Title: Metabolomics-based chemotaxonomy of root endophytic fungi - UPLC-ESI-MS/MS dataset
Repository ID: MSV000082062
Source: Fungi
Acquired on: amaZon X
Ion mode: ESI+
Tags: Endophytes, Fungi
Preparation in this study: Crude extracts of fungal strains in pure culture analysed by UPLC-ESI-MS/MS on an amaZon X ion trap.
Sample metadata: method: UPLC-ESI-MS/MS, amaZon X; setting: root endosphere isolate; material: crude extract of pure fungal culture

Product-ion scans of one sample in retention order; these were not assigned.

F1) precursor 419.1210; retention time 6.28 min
319.185   4
337.210   4
355.212   5
359.138   10
365.170   14
373.155   4
381.200   3
383.230   50
384.214   10
399.139   14
400.217   5
401.215   100
402.280   12

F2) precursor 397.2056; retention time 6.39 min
241.047   7
243.060   8
259.052   8
261.089   7
281.100   12
283.155   8
287.083   15
297.058   10
301.129   34
302.167   8
309.142   8
315.151   20
317.133   15
319.135   20
331.112   25
333.159   16
335.154   19
337.168   15
343.142   12
349.146   20
351.118   17
361.175   49
362.134   9
367.039   12
377.104   75
378.069   18
379.176   100
380.132   12

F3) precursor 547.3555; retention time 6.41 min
232.976   7
234.933   5
284.083   4
292.965   7
295.010   4
299.981   4
360.010   26
361.036   5
361.991   9
420.018   100
421.020   20
421.984   38
460.039   16
461.143   4
462.023   5
520.144   3
528.264   4

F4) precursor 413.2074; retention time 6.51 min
227.116   4
243.120   5
245.128   5
257.064   4
267.204   4
297.103   4
309.140   3
313.101   6
331.206   5
333.196   10
335.152   5
337.112   9
339.128   7
351.150   6
352.147   4
353.120   7
355.114   4
365.155   4
367.177   8
369.136   47
370.119   12
375.192   10
377.148   11
393.106   28
394.180   15
395.143   100
395.684   3
396.115   17

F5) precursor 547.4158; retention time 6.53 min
232.938   6
234.973   4
285.084   5
293.068   4
294.928   6
360.035   27
361.002   3
361.992   11
393.015   4
402.001   4
420.030   100
421.007   16
422.014   35
460.038   16
461.055   4
462.020   6
528.151   5
529.212   4
530.100   4

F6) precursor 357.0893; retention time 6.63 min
133.111   5
201.096   22
203.142   8
209.073   21
227.137   42
228.067   6
240.050   6
243.159   8
245.088   100
246.167   8
247.097   5
253.152   6
258.044   7
259.007   5
269.072   5
279.180   6
281.143   6
283.140   6
293.100   11
297.110   17
299.160   8
309.140   7
311.123   13
315.129   17
319.152   8
337.141   42
338.163   10
339.123   21

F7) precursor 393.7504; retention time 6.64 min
237.088   10
255.060   10
265.128   10
275.157   7
277.075   4
280.135   5
291.123   5
292.120   8
293.060   81
294.054   17
295.025   3
307.119   14
319.193   5
321.055   16
322.141   4
331.118   6
333.164   4
335.093   29
336.077   10
337.219   9
349.162   5
363.068   6
375.153   23
376.088   7
377.136   15
378.084   100
379.131   18
380.125   5

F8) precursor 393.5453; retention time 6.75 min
175.095   14
237.104   10
241.039   15
249.086   14
255.050   11
265.104   12
277.078   13
281.158   13
289.133   19
293.050   42
294.070   11
307.114   27
317.101   15
329.160   11
331.177   18
333.121   29
334.195   10
335.111   42
336.178   18
347.093   29
351.044   11
357.149   18
374.217   20
375.116   100
376.180   17
377.103   34
378.088   43
379.083   10

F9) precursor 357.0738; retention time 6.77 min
243.101   13
245.153   7
258.082   16
259.145   6
269.091   3
295.162   5
309.192   6
312.132   4
319.128   16
337.100   100
338.107   22
339.146   9

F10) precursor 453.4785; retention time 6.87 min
205.046   17
269.205   10
285.111   64
293.052   11
295.038   61
302.111   16
310.018   10
311.083   14
321.099   10
323.138   8
337.033   22
338.030   13
353.095   52
355.083   10
356.129   9
370.034   11
379.213   10
391.148   14
395.080   9
407.249   11
409.139   24
422.104   9
423.167   9
434.061   17
434.302   9
435.161   100
436.169   33
437.171   30

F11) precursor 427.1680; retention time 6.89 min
261.085   9
267.079   7
269.115   7
273.106   7
285.144   7
287.052   11
291.130   7
299.082   7
303.115   12
319.111   11
329.134   11
335.088   8
337.140   10
345.130   12
347.149   15
349.151   10
363.124   12
365.166   14
367.085   16
373.122   8
381.157   15
383.139   11
389.176   18
391.086   15
407.160   87
408.227   25
409.131   100
410.145   11

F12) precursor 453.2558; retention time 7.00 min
267.055   13
284.105   7
285.120   100
286.070   15
293.114   7
302.050   8
308.101   8
309.123   6
311.071   21
313.058   7
321.083   6
337.092   17
352.089   7
353.056   8
354.129   6
355.078   6
356.116   11
377.121   24
393.080   7
395.160   16
409.112   14
417.170   11
418.198   7
433.110   29
434.124   18
435.162   93
436.149   21
437.157   18
